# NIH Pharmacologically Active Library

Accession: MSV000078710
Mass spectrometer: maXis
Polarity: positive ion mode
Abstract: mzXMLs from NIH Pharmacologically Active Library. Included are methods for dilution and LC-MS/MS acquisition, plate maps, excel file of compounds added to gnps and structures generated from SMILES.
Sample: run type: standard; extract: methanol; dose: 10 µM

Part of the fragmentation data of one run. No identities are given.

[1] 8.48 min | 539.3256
mz,intensity
497.2755,100
498.2785,40
441.2148,32
442.2189,14
184.8866,14
499.2893,14
537.3481,11
161.1311,11
341.1224,10
207.2205,10
277.8713,10
219.1691,9
309.1241,9
129.9848,8
315.1687,8
537.4058,8
135.0054,8
214.1478,8
373.1069,8
252.8740,8
328.2660,8
459.2438,8

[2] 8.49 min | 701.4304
mz,intensity
701.4239,100
322.1658,34
434.2911,21
117.0934,17
698.9469,17
666.9339,17
545.9859,16
239.0998,16
97.0264,15
244.1386,15
425.8340,15
412.2549,14
698.4169,14
190.1265,14
185.1178,14
424.9514,14
461.3020,14
684.7639,14
117.0525,14
178.0006,14
181.1156,13
617.4589,13

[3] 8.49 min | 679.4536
mz,intensity
679.4576,100
623.3930,37
567.3196,33
568.3232,32
343.0794,29
677.4379,29
511.2614,27
399.1426,27
495.2815,25
647.8742,22
391.8279,19
108.9858,18
456.1916,17
538.3532,17
138.0986,17
262.9032,17
265.9584,17
676.1403,16
551.3307,15
577.4317,15
281.0454,15
285.0166,15

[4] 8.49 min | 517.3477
mz,intensity
251.0475,100
363.1724,68
307.1135,61
477.3150,43
158.9657,40
364.1739,32
148.1234,25
209.1963,25
308.1085,25
271.8494,24
419.3368,24
391.2175,23
235.0516,22
305.1373,21
175.0146,20
214.1624,20
197.0401,20
323.1940,19
419.2390,19
403.1765,19
472.3146,19
514.3951,19

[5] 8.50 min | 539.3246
mz,intensity
497.2818,100
441.2152,20
133.9852,17
537.2456,16
537.3288,16
537.0242,16
498.2781,16
444.8105,15
537.3864,15
372.2464,15
482.2982,14
255.2088,13
501.2943,13
135.1257,13
323.1870,13
283.2721,12
536.3096,12
315.3031,12
349.2093,12
371.1988,12
385.1570,12
447.3533,11

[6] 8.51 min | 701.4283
mz,intensity
701.4230,100
373.8763,21
469.2745,19
281.0388,18
283.0276,18
663.4435,18
281.0622,17
434.2953,17
190.1176,17
343.1326,17
665.5573,17
243.1360,16
253.1431,16
362.1664,16
188.0750,16
437.3493,16
90.9776,15
497.2962,15
698.8721,15
335.1461,15
184.1065,14
185.1097,14

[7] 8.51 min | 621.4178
mz,intensity
621.4135,100
619.3926,16
524.0189,15
183.0978,14
545.4049,14
161.1059,13
315.1441,13
336.3386,13
619.5511,13
108.0818,13
163.0113,13
333.1668,13
462.3329,12
242.9530,12
313.1897,12
164.1134,12
274.0262,12
335.7804,11
618.8960,11
243.0305,11
331.9437,11
619.1566,11

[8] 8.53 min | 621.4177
mz,intensity
621.4190,100
163.1510,20
252.8740,19
133.0973,19
265.9617,18
287.1508,18
206.8482,18
433.0062,18
619.4836,18
45.0667,17
297.2276,17
340.3509,17
411.1282,17
517.3653,17
137.1320,16
553.3867,16
286.7968,16
250.1972,15
305.2312,15
201.7617,15
466.8888,14
618.4459,14

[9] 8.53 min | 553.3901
mz,intensity
551.3555,100
550.6201,81
551.6201,47
147.9611,35
298.3369,34
258.2319,32
182.0973,29
225.0433,29
156.0806,28
161.1413,28
325.2475,28
475.2909,28
489.0793,28
551.4384,28
271.2525,26
533.2073,26
509.4013,26
233.1483,24
203.0869,23
291.3040,23
312.1830,23
427.1986,23

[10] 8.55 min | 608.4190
mz,intensity
608.4189,100
266.9996,25
147.0656,17
299.0608,14
225.0488,13
355.0646,12
149.0434,12
239.0916,11
286.0070,10
287.0079,10
285.0083,9
300.0627,9
281.0483,8
268.0067,7
222.0897,7
604.2017,7
193.0540,7
575.5101,7
340.0349,6
207.0342,6
418.9656,6
371.1638,6

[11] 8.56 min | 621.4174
mz,intensity
621.4184,100
619.3885,32
134.0933,18
619.4263,17
191.1809,17
508.2679,16
140.0089,16
599.0124,16
129.9882,16
329.1209,15
265.1571,14
317.8098,14
375.2394,14
399.1261,14
605.3764,14
122.1608,14
184.8902,14
273.1667,14
540.0396,14
326.1021,14
400.2800,14
619.7432,14

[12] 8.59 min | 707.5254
mz,intensity
122.0984,100
474.3135,64
418.2485,44
530.3649,30
586.4456,29
123.0993,29
531.3669,25
705.4860,19
75.0386,18
684.9406,17
419.2493,16
342.2186,15
554.8622,15
474.8481,15
444.1682,14
121.0743,14
590.0590,14
705.5679,14
155.0648,14
125.0729,13
297.8282,13
447.2271,13

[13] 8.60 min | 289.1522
mz,intensity
163.0180,100
107.0723,58
111.0462,55
273.1438,47
123.9071,46
194.9836,46
175.1311,45
287.1608,45
160.8508,43
196.9842,42
187.0753,39
259.1088,37
176.1387,34
201.1203,34
182.1026,32
185.1096,32
232.0797,29
211.1207,28
265.0535,25
160.9417,14

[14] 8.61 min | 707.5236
mz,intensity
122.0975,100
530.3738,22
474.3129,20
418.2499,18
704.5137,18
705.4704,15
123.0963,14
586.4362,13
475.3169,12
705.5234,11
107.0716,9
122.0474,9
233.1695,9
306.1340,9
362.1748,9
448.9967,8
479.2705,8
510.9745,8
636.2795,8
250.0648,8
51.9734,8
120.0821,8

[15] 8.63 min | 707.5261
mz,intensity
122.0965,100
474.3090,37
362.1841,22
475.3272,17
530.3717,16
107.0757,15
705.5212,15
123.1026,15
586.4451,13
531.3821,12
124.0863,11
324.2016,11
418.2443,11
122.0750,10
703.5145,10
129.9883,9
587.4368,8
207.9516,8
704.5099,8
705.4854,7
358.0417,7
495.2677,7

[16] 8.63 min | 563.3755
mz,intensity
563.3708,100
561.3889,38
139.0709,22
205.0914,17
560.9266,16
109.1063,15
208.1037,14
172.1152,14
312.1548,14
409.1530,14
560.3271,14
560.4223,14
521.3585,13
158.9606,13
109.0751,13
123.1152,13
523.3762,13
93.0682,13
122.0992,13
144.0794,13
481.1141,13
293.8470,12

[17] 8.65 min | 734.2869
mz,intensity
275.9922,100
641.2262,47
273.9930,43
340.9470,29
639.2267,23
642.2328,20
397.0093,17
277.9932,16
529.1048,16
643.2310,14
147.1162,14
276.9940,13
640.2323,13
585.1631,13
272.9943,12
395.0114,11
338.9451,10
333.0379,8
527.0983,8
638.2308,8
341.9514,7
530.1057,7

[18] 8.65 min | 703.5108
mz,intensity
703.5112,100
591.3797,35
122.0952,27
701.4438,17
449.9500,16
154.0580,15
310.2025,14
474.3189,14
621.4211,13
656.7031,13
701.9421,13
228.1847,12
700.9880,12
573.9498,12
633.4959,12
187.0888,12
445.3726,12
641.4154,12
513.4111,11
647.4481,11
664.3412,11
701.6117,11

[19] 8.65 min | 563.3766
mz,intensity
563.3776,100
561.3868,58
331.2112,24
452.2497,23
307.1149,18
284.1735,17
212.1021,17
526.3717,17
560.5167,17
109.0647,16
131.0888,16
366.1843,16
488.1065,16
163.1076,16
293.3080,16
485.5156,16
371.2404,15
505.3481,15
200.1617,14
246.1803,14
345.1813,14
519.3041,14

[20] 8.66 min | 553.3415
mz,intensity
497.2820,100
498.2751,88
551.3564,74
441.2112,59
442.2154,51
321.8461,34
201.1626,31
277.0124,28
441.2658,27
465.2610,27
187.1460,27
488.9951,27
551.6261,26
381.2857,25
69.9953,25
254.1571,23
299.0659,23
499.3170,22
425.2300,22
499.2773,22
326.3213,21
441.3160,21

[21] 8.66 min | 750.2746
mz,intensity
295.9833,100
296.9827,89
750.2706,63
294.9831,56
293.9757,18
228.1456,17
213.1255,12
314.9979,9
543.1727,9
297.9842,9
273.9995,9
251.1400,8
275.1183,7
292.9827,7
309.1252,7
255.9970,6
359.9431,6
358.9420,6
276.1205,6
257.9969,6
398.0174,6
280.8483,6

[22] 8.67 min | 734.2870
mz,intensity
275.9925,100
641.2307,37
273.9937,35
340.9464,25
639.2289,19
397.0102,19
642.2281,19
643.2305,15
277.9938,14
529.1021,13
338.9483,12
640.2324,11
147.1181,11
272.9957,11
585.1638,10
276.9938,9
527.1007,8
395.0101,8
342.9474,6
333.0375,6
271.9971,6
196.0755,5

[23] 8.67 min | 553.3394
mz,intensity
497.2776,100
551.3530,33
498.2789,30
441.2134,19
298.3430,14
499.2740,14
550.6307,12
442.2250,11
551.6285,11
498.3335,11
190.0597,9
501.2981,8
524.4009,8
141.0541,8
529.3852,8
478.3761,8
551.4447,8
371.2059,7
381.3207,7
550.5337,7
183.1111,7
465.2509,7

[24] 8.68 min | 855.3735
mz,intensity
122.0966,100
853.5707,15
641.2217,14
107.0748,14
123.0992,14
275.9901,12
642.2265,11
191.1340,10
639.2365,9
273.9911,8
117.9520,8
80.0024,7
265.9614,7
666.7738,7
276.9979,7
610.4160,7
853.0473,7
130.1629,6
95.0311,6
378.2333,6
677.9262,6
297.0934,6

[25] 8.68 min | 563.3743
mz,intensity
563.3723,100
561.3929,29
135.1232,12
105.0369,11
541.4604,10
283.2482,10
548.5135,10
185.8956,9
145.1132,9
226.9507,9
310.3041,9
332.2043,9
487.8520,9
561.3410,9
483.2990,9
503.3947,9
522.3792,8
328.0818,8
122.0991,8
287.8559,8
405.4332,8
524.4601,8

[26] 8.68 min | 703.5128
mz,intensity
703.5027,100
591.3869,36
593.3813,15
701.4274,14
701.5203,13
592.3901,12
459.3439,11
173.0747,10
363.1589,10
670.4587,10
438.7775,10
175.1257,9
226.9447,9
122.0949,9
305.8292,9
530.3885,9
647.4450,9
216.1474,9
357.2285,9
469.3256,9
101.9452,9
251.1233,9

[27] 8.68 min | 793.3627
mz,intensity
641.2380,100
791.5417,55
732.2723,52
721.5134,50
764.8615,42
498.3124,38
199.1745,36
163.0797,36
341.2007,35
666.0905,35
708.9305,35
400.9851,34
547.3441,34
765.5166,34
791.6844,34
206.1644,33
668.9444,33
706.1246,33
773.2123,33
330.2266,32
538.3110,32
157.1240,31

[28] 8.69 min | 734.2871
mz,intensity
275.9914,100
641.2283,64
340.9479,40
273.9954,39
642.2333,33
639.2311,30
529.1033,28
147.1158,26
585.1609,23
342.9478,20
638.2358,16
398.0125,15
277.9934,15
338.9512,15
397.0104,14
530.1011,14
276.9952,14
272.9927,13
583.1711,12
644.2334,12
640.2348,12
394.0195,10

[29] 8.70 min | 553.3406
mz,intensity
497.2783,100
551.3610,66
550.6290,63
498.2878,48
550.8427,30
551.6214,27
117.9629,25
274.1448,25
137.1017,24
150.0700,23
514.5217,23
198.1285,22
261.1409,22
550.3243,22
452.3179,21
500.6973,21
216.1944,21
199.0934,20
498.4952,20
298.3351,20
494.2737,20
499.2910,19

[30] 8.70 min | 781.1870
mz,intensity
781.1869,100
223.0647,25
149.0508,25
360.0219,24
779.4970,22
779.5419,21
362.0375,21
266.9930,21
122.0962,19
356.0723,19
358.0670,19
300.0607,18
225.0373,17
301.0552,17
357.0807,17
361.0195,17
123.0932,14
299.0661,14
247.8322,13
779.6050,13
291.2124,13
75.8737,13

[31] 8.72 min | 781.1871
mz,intensity
781.1873,100
355.0621,19
286.0042,17
356.0674,15
285.0027,14
607.3965,12
122.0955,12
223.0655,12
207.0331,11
225.0719,11
357.0661,11
299.0640,11
778.5627,11
779.5209,10
301.0522,10
283.0443,9
429.0811,9
467.8098,9
281.0506,9
778.7966,9
119.0897,8
660.7139,8

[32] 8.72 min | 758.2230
mz,intensity
341.0158,100
299.0618,98
359.0246,83
415.0385,70
281.0531,68
147.0661,66
239.0988,64
221.0847,48
355.0654,46
225.0423,45
149.0460,40
429.0868,40
208.0316,36
150.0457,34
756.2670,33
207.0312,30
301.0554,28
342.0183,28
360.0167,26
283.0494,24
356.0701,24
755.2787,24

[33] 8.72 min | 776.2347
mz,intensity
355.0690,100
299.0595,86
285.0087,73
223.0655,64
341.0186,60
266.9973,55
356.0661,50
269.0071,42
359.0270,41
300.0599,41
281.0515,39
167.0545,33
297.0862,31
225.0440,31
357.0620,29
324.9910,29
268.9879,28
267.9963,26
227.0368,25
358.0604,25
430.1037,24
429.0905,24

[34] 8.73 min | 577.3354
mz,intensity
240.9584,100
575.3786,62
168.9420,51
242.9498,41
537.3644,34
243.9530,27
411.1436,27
410.1414,27
314.9639,26
222.9510,26
380.8239,26
429.2829,25
574.3846,25
506.0918,24
363.1539,23
177.9556,22
224.9465,22
570.8365,22
186.9503,21
354.3159,21
188.9425,20
553.4056,20

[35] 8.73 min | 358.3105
mz,intensity
358.3135,100
342.2714,33
174.0834,17
343.2868,16
328.2640,12
144.0867,12
231.1570,11
91.0517,11
313.1651,10
78.1125,10
324.1143,10
342.3957,9
294.7623,9
167.0124,9
256.1732,9
258.1878,9
140.9834,8
272.2040,8
356.7209,8
218.0098,8
231.7404,8
259.1891,8

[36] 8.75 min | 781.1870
mz,intensity
781.1881,100
357.0647,22
285.0044,21
496.3108,16
432.0813,15
190.1228,14
359.0254,14
779.1289,14
239.1026,14
712.1350,14
754.9584,14
147.0690,13
777.5665,13
778.7900,13
285.9916,13
159.0359,13
304.0220,13
355.0598,13
778.8490,13
223.0607,12
283.0573,12
445.1207,12

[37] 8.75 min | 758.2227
mz,intensity
299.0579,100
281.0507,59
147.0660,46
225.0430,45
239.0961,35
359.0248,34
300.0648,33
355.0718,33
341.0163,30
415.0338,29
285.0091,28
756.2699,27
221.0860,26
150.0468,22
429.0815,22
167.0558,21
149.0467,20
342.0127,20
343.0192,20
282.0488,20
360.0323,19
132.9090,18

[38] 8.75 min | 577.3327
mz,intensity
240.9611,100
577.3384,45
242.9550,31
575.3849,27
409.1493,26
411.1414,21
575.4307,16
502.4128,15
410.1487,15
163.1483,15
109.1083,14
410.1734,13
165.0963,13
170.9239,13
429.2715,13
487.4164,13
191.1699,12
168.9421,12
189.1635,12
445.2761,12
258.0110,11
536.5486,11

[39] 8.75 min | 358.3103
mz,intensity
358.3085,100
342.2778,55
188.1466,27
342.3121,25
198.1221,23
356.2162,23
155.0527,21
244.1796,21
243.1140,21
236.0258,20
341.2397,20
343.2747,20
155.1568,19
204.1717,19
150.0918,19
224.2662,19
344.2797,19
280.1983,18
231.1618,17
315.1790,17
343.1432,17
105.0716,17

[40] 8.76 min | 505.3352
mz,intensity
505.3333,100
465.3028,25
467.3400,25
451.3994,23
133.9896,21
450.2245,21
503.3294,19
338.1401,18
261.2500,17
420.1887,16
438.2774,16
291.2256,16
317.1644,15
487.3110,15
165.1628,14
370.2249,13
375.2626,13
406.2472,13
205.1939,13
445.3853,13
460.1652,13
340.8685,12

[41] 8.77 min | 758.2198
mz,intensity
149.0464,100
299.0606,85
301.0586,79
359.0235,74
281.0512,67
344.9785,66
341.0181,54
225.0404,47
355.0660,47
282.0515,46
207.0269,38
360.0211,38
300.0610,34
415.0320,34
221.0847,33
756.2853,32
283.0422,30
594.7236,30
537.3983,29
285.0106,29
341.0503,29
326.9631,29

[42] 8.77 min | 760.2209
mz,intensity
359.0276,100
299.0626,76
281.0500,75
341.0196,73
221.0822,70
757.5428,60
239.0927,53
147.0645,51
149.0457,51
326.9751,49
300.0590,42
344.9719,40
415.0362,37
225.0410,32
301.0518,32
758.5565,29
283.0412,28
357.0667,27
282.0526,26
207.0340,26
223.0655,25
356.0646,25

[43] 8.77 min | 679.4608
mz,intensity
679.4655,100
209.0891,40
677.4406,37
677.4688,31
676.4576,29
551.3444,27
545.8783,22
207.0770,22
251.0381,22
672.4029,21
179.0775,21
432.7780,20
605.2343,20
672.9139,20
211.1263,20
286.2069,20
419.2426,20
509.2690,20
535.3320,20
618.3981,18
653.2647,18
664.5511,18

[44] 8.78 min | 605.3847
mz,intensity
537.3947,100
603.4065,48
603.4416,19
538.3893,17
217.1589,16
492.0720,16
489.3164,16
156.0356,15
405.2408,14
179.1840,14
394.1474,14
448.1069,14
135.0862,13
431.8924,13
252.1115,13
267.0010,13
234.9903,12
310.3217,12
546.3481,12
476.9406,12
540.4512,12
562.4073,12

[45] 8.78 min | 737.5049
mz,intensity
737.4999,100
275.9996,46
718.4853,40
492.3060,34
735.4557,33
627.5336,32
711.8055,31
735.9122,31
340.9512,31
625.9193,31
445.2928,30
663.4476,30
278.0070,28
283.2582,28
735.6207,28
566.3696,27
228.1456,27
569.2911,27
615.5407,27
716.8111,27
177.1597,26
108.0941,25

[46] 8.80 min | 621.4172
mz,intensity
621.4185,100
240.9581,96
242.9576,63
577.3286,58
579.3328,39
578.3397,33
409.1444,28
410.1564,26
619.4009,25
411.1484,21
241.9642,20
196.9444,17
311.2935,17
224.9449,16
537.3878,15
580.3543,14
182.9415,14
243.9524,14
580.3366,14
165.9927,12
217.9802,12
337.0907,12

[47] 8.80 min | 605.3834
mz,intensity
537.3925,100
538.3861,32
539.3947,30
603.4007,29
159.0184,15
129.9883,14
284.3012,14
361.1290,14
516.1163,14
219.2132,13
538.4337,13
495.2917,13
123.1152,12
490.6561,12
198.0947,11
602.5396,11
295.2030,11
549.5352,11
376.2389,11
492.3373,10
573.9025,10
137.1366,10

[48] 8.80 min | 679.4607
mz,intensity
679.4531,100
677.4396,31
537.3807,27
677.4724,20
331.2223,18
181.0433,18
424.3319,17
567.3204,16
133.0720,16
632.8903,15
329.1897,15
647.6258,15
120.0590,14
137.1319,14
182.0462,14
196.1108,14
238.1558,14
293.2911,14
664.4020,14
146.0715,14
164.1082,14
202.1353,14

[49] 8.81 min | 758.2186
mz,intensity
281.0493,100
415.0408,87
299.0601,86
359.0300,76
282.0519,74
341.0225,74
300.0619,66
239.0949,57
221.0911,57
360.0248,56
149.0474,51
355.0636,40
283.0505,36
327.9590,35
328.9596,32
344.9800,31
167.0537,30
148.0752,27
225.0437,27
538.3823,25
756.6219,25
356.0554,24

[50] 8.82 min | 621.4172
mz,intensity
621.4194,100
240.9594,94
242.9542,74
409.1432,37
579.3384,37
578.3334,36
577.3333,33
411.1443,33
224.9404,33
170.9326,24
222.9461,22
241.9567,19
412.1483,19
537.3908,19
410.1365,16
618.4638,16
186.9467,15
243.9555,14
618.4335,14
619.3964,14
244.9558,13
145.1035,13

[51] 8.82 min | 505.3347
mz,intensity
505.3290,100
282.2809,31
503.3215,25
437.2278,20
347.2068,19
489.5716,19
128.0417,18
188.1956,18
474.0981,18
141.9821,18
150.1380,18
139.1130,18
151.1518,17
334.1696,17
443.3040,17
503.4289,16
239.1332,16
341.2175,16
162.0924,15
446.8437,15
472.3138,15
459.3028,14

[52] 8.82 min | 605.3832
mz,intensity
537.3884,100
538.3924,43
602.4634,23
185.1365,22
211.1754,17
179.9654,17
549.1007,16
151.1543,16
357.1543,16
196.1162,15
229.1808,15
590.5806,15
331.1639,15
526.0701,15
589.7393,15
506.3326,14
597.0699,14
333.3588,14
570.3741,14
581.8969,14
371.2369,14
161.1258,13

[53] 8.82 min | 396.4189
mz,intensity
396.4200,100
340.3533,35
130.1572,20
266.2827,20
285.2954,19
202.9845,14
341.3572,13
179.0641,13
174.0894,13
245.2038,12
185.1261,12
236.0562,11
264.2696,10
123.1173,10
144.1365,10
367.1712,10
158.1635,10
177.1145,10
285.0464,10
309.2076,9
129.0006,9
371.3745,9

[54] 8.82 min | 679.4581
mz,intensity
679.4558,100
677.4311,33
677.4663,23
181.0476,18
120.0602,12
161.1385,12
241.1349,12
365.3695,12
583.4053,11
623.3771,11
638.1026,11
673.1873,11
190.1255,10
396.4265,10
670.4481,10
676.5688,10
107.0886,10
433.2748,10
225.0875,10
161.1056,10
172.1098,10
229.1989,9

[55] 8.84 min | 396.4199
mz,intensity
396.4196,100
340.3523,58
341.3556,34
184.1133,32
117.1103,15
123.1127,15
134.0908,15
45.0359,15
102.1079,15
200.1952,15
156.1424,14
285.2972,14
324.0883,13
170.1517,13
177.1674,13
189.0127,13
310.2196,13
324.1636,13
295.1819,12
345.2289,12
371.1939,12
130.1593,12

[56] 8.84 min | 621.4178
mz,intensity
240.9579,100
621.4195,96
579.3287,58
409.1466,42
577.3279,38
186.9496,38
242.9559,34
241.9557,34
619.3920,34
168.9352,33
410.1555,30
578.3320,23
411.1509,21
244.9608,18
188.9463,17
222.9433,15
580.3323,15
511.2660,14
263.0123,13
110.0812,12
245.9739,12
224.9817,12

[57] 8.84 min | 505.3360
mz,intensity
505.3300,100
503.3087,20
490.5757,15
225.0444,14
421.2209,14
213.1117,13
353.0273,13
503.4189,12
502.5058,12
123.0973,11
238.1307,11
321.2211,11
456.6616,11
158.0883,11
261.1628,11
149.1348,11
198.0495,11
361.3666,11
389.2075,11
501.8278,11
255.1700,10
284.1563,10

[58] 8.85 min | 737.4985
mz,intensity
737.5006,100
699.4671,49
735.4792,47
513.6675,22
734.5338,21
735.9653,19
733.5139,18
735.1556,18
260.2019,17
517.3459,17
186.1288,16
191.0980,16
716.7942,16
121.1048,16
369.2294,16
735.3768,16
177.1329,15
235.0357,15
566.1273,15
609.4124,15
679.3545,15
712.1445,15

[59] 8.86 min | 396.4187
mz,intensity
396.4162,100
284.2896,22
340.3531,21
130.1594,18
394.3418,18
174.0551,16
224.1466,14
341.3560,14
238.1523,13
246.1207,13
264.1756,13
231.1947,12
102.0891,11
122.0748,11
175.1545,11
131.1684,11
159.1611,11
290.1800,11
341.2650,11
231.1554,10
285.3016,10
209.0145,10

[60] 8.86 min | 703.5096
mz,intensity
703.5062,100
645.3640,95
646.3671,44
591.3892,36
589.2977,36
590.3256,28
592.3876,27
228.1459,25
649.4137,22
415.2619,21
644.3401,20
646.3587,18
496.2657,18
647.3662,18
351.7210,17
384.1315,17
686.2318,17
699.4575,16
117.0931,15
122.1012,15
541.6913,15
283.0503,15

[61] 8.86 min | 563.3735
mz,intensity
563.3759,100
561.3707,32
561.4023,19
559.3993,18
326.8712,17
158.1534,16
343.2054,16
369.1338,16
322.1421,15
284.2268,15
488.7789,15
519.1221,15
134.0263,14
436.1585,14
332.0806,13
431.3336,12
557.8469,12
560.3835,12
279.1261,12
413.2405,12
108.0795,12
166.9837,12

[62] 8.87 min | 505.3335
mz,intensity
505.3326,100
503.3500,15
282.2673,13
299.1412,13
206.0877,13
218.1944,13
241.1718,13
503.3136,13
433.2744,13
346.2393,12
424.0277,12
490.2937,12
396.4223,11
459.0807,11
392.3196,11
447.2557,11
109.1019,11
233.1873,11
322.3708,11
437.2361,11
503.4186,11
189.9525,10

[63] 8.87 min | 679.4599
mz,intensity
679.4529,100
677.4490,35
361.1472,22
455.2059,20
537.4052,20
466.3073,19
311.2862,18
555.3583,18
153.0565,17
207.0710,17
121.1004,16
163.0744,16
439.2065,16
676.3954,16
307.1041,15
324.9740,14
499.7345,14
677.6248,14
132.9799,14
340.3607,14
342.9990,14
344.0688,13
